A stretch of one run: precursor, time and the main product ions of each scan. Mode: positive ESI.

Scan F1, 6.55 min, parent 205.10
188.069;999
146.062;758
118.065;456
132.075;345
149.026;224
159.086;210
115.052;179
55.053;173
129.092;151
189.957;138
170.062;130
91.054;127
144.075;120
143.074;120
130.064;114
69.069;111
83.083;106
144.085;80
142.066;60
117.068;54
145.913;40

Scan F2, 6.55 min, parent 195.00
177.055;999
145.027;651
117.032;377
89.038;280
163.075;165
91.054;164
149.064;147
134.034;121
177.089;92
105.033;88
165.078;66
149.095;63
78.047;61
77.034;45
63.023;41
62.017;41
51.021;25

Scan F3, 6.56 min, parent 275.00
143.038;999

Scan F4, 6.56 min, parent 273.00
183.035;999
129.962;971
181.015;458
128.987;387

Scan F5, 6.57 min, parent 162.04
73.028;999
116.070;288
70.067;54
55.934;48
144.066;26

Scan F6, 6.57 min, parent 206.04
189.077;999
119.067;819
147.064;744
170.056;667
118.062;630
130.063;552
73.027;437
131.068;351
145.078;329
146.060;247
160.109;173
117.051;148

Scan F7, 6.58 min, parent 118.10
58.064;999
72.937;825
71.930;361
55.935;356
89.938;278
59.072;261
91.056;86
56.943;66
76.930;37
59.930;37
89.948;36
74.062;25
65.044;23

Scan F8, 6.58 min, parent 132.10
90.903;999
73.936;286
72.937;245
72.929;193
90.040;172
71.928;155
89.939;135
117.056;133
62.927;104
90.939;96
113.954;65
113.968;65
55.932;45
55.941;45

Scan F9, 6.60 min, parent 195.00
177.052;999
89.037;385
149.071;376
145.026;368
77.035;264
121.069;248
121.103;165
163.077;128
67.055;123
149.058;122
136.045;88
107.085;52
95.051;49
93.070;48

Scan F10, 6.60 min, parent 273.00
227.119;999
227.137;999
214.999;648
85.031;510
227.030;500
227.160;500
151.066;407
131.081;379

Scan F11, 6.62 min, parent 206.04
189.073;999
188.074;415
147.062;257
119.066;198
130.062;138
73.024;103
191.105;84
145.089;73
143.069;72
118.061;66

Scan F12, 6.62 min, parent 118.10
58.065;999
72.936;646
71.929;241
55.934;222
59.072;196
89.940;114
76.928;66
59.929;56
71.939;39

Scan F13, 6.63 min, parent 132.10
90.903;999
72.937;441
73.936;243
62.928;239
90.915;218
90.941;191
89.942;107
71.930;95
86.096;83
86.026;83
56.933;67
113.960;60
103.952;45
61.928;35

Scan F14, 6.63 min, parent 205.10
188.070;999
146.060;626
149.022;372
144.079;299
118.062;196
115.053;193
130.924;158
146.900;101
143.073;99
142.066;66
118.070;60
91.051;53
55.933;41

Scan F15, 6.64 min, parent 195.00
149.108;999
163.078;647
177.090;622
177.055;467
149.065;381
177.135;311
95.050;304
107.048;242
176.920;207
149.080;190
81.075;140
93.071;113
134.079;90
112.986;83

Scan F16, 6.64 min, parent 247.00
159.090;999
188.070;950
201.100;913
146.059;577
229.100;406
130.066;388
187.084;298
170.059;270
132.079;248
205.095;237
142.063;210
118.066;166
127.051;135
160.078;96
211.093;73
174.105;67
159.034;64
115.054;61
172.870;50
144.077;45
144.089;45
143.072;45
117.060;41
229.122;38
191.106;35
107.071;26

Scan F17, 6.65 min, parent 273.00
255.031;999
213.066;250
185.062;233
144.044;206
140.999;204
72.082;145
254.866;137
204.977;123
158.968;108
72.939;37

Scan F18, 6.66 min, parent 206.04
118.066;999
160.090;341

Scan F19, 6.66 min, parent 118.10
58.064;999
72.937;653
71.930;258
59.073;203
89.939;174
55.934;162
91.052;52
76.932;29
56.941;28
65.035;27

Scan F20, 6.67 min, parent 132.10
90.904;999
72.934;549
113.957;463
73.937;324
90.938;290
62.928;255
89.939;178
55.938;133
55.933;43
71.923;25
71.930;25
56.937;22

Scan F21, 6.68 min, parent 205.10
149.023;999
188.070;641
118.065;381
118.082;381
132.914;269
130.931;268
55.936;262
146.063;141

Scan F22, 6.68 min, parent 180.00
180.103;999

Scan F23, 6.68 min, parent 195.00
170.996;999
163.070;710
149.098;679
79.053;618
121.069;611
177.092;555
167.075;539
163.081;532
108.995;435
97.034;410
93.074;402
77.039;366
135.043;323
95.049;271
152.983;172
81.067;125

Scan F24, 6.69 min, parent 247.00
229.158;999
205.094;810
159.099;714
159.088;476
143.965;453
188.069;453
132.079;433
201.096;401
188.081;388
118.065;307
117.058;306
146.059;228
219.095;140

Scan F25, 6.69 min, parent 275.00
158.991;999
112.991;758
243.011;729
170.996;579
140.983;497
154.978;459
273.033;333
172.972;259
172.985;259
170.971;257
143.033;235
128.979;224
201.043;209
160.984;187
84.965;181
144.981;178
144.990;178
140.997;175
245.027;154
98.977;147
171.105;129
161.009;125
141.014;117
188.970;101
152.986;91
273.013;81
227.024;74
156.986;62

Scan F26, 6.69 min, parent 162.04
73.029;999
116.076;286
116.049;237
118.067;103
144.034;91
70.067;79
89.039;72
117.058;61
57.936;58
102.940;38
55.932;28

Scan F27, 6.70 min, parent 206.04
160.075;999
73.025;843

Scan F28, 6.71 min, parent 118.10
58.065;999
72.937;926
59.072;359
71.929;260
55.932;180
89.939;149
76.931;61
59.933;54

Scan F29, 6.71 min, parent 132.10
90.904;999
73.939;392
90.942;312
72.939;274
62.929;146
55.934;137
71.929;134
113.953;120
89.937;107
72.926;58
55.941;51
117.052;49
72.932;48

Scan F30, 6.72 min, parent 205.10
146.064;999
143.072;791
132.082;760
149.026;605
116.060;534
115.053;532
93.067;479
83.084;452
55.934;371
187.112;226
119.088;180
118.067;180

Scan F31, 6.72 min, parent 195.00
136.044;999
93.072;620
153.093;530
91.054;204

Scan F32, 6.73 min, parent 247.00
201.103;999
159.092;728
206.011;663
113.970;493
201.142;491
146.065;419
172.862;152

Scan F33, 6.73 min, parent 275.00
158.988;999
257.067;953
243.019;926
140.988;705
257.056;635
135.043;460
126.945;446
257.171;318
256.874;317
185.957;270
152.986;245

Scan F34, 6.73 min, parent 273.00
186.970;999
211.052;989
255.032;796
201.133;471
254.997;424
158.973;335
225.005;299
271.017;219
105.070;204
159.018;168
144.041;160
81.077;120
183.001;90
164.867;85

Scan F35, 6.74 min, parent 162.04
73.027;999
116.072;188
116.062;100
70.067;80
144.066;56
57.932;53
116.080;50
116.045;25

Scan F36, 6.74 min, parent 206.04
130.065;999

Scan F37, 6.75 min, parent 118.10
58.065;999
72.937;669
59.074;223
71.929;190
55.935;175
89.941;99
59.928;27
91.053;25
76.932;23

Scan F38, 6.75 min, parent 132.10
90.906;999
72.936;374
89.938;273
73.937;269
71.928;249
55.935;188
113.963;185
62.927;122
86.097;80
103.958;78
113.953;41
90.943;37

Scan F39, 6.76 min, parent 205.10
188.074;999
118.065;940
160.104;461
130.926;313
159.100;230

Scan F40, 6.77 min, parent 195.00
177.090;999
163.076;562
149.109;379
141.965;247
79.053;138
77.036;136
143.087;124
91.053;74

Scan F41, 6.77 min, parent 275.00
196.941;999
185.966;971
149.055;652
121.060;587
121.070;392

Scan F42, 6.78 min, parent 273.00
211.046;999
255.154;879
185.057;561
227.120;414

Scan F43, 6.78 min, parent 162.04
73.028;999
116.067;216
70.062;116
58.942;42
98.958;36
82.017;33
116.075;29

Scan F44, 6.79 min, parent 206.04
117.053;999
65.036;331
132.903;177
128.962;117

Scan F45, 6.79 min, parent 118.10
58.065;999
72.936;825
71.929;372
59.073;303
89.938;205
91.053;197
55.934;120
56.941;115
76.932;60
65.037;59
56.051;34

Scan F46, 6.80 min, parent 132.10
90.903;999
72.936;663
73.938;383
116.057;258
55.934;237
62.928;173
103.956;171
86.101;133
113.961;128
89.938;125
71.932;103
92.055;92
71.926;71
90.935;46
62.982;38
90.944;23

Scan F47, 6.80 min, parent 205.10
178.919;999
187.106;766
164.927;719
149.021;684
146.058;677
188.074;512
81.072;336
143.073;223
115.053;200

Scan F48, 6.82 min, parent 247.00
120.080;999
201.101;646

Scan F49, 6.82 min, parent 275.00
113.934;999
181.052;810
126.952;452
169.958;349
153.088;331

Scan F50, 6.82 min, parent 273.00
255.041;999
211.052;237
186.924;149
171.010;71
124.956;61

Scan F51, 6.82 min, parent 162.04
73.029;999
116.072;511
70.066;190
82.016;82
144.067;82
134.098;52
56.965;51
103.035;23

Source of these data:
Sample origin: Mus musculus
Acquired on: ABI Sciex 5600 TripleTOF
Genotype: Ahr knockout (Ahr-/-)
Treatment: none (chow diet)
Material: serum
Sample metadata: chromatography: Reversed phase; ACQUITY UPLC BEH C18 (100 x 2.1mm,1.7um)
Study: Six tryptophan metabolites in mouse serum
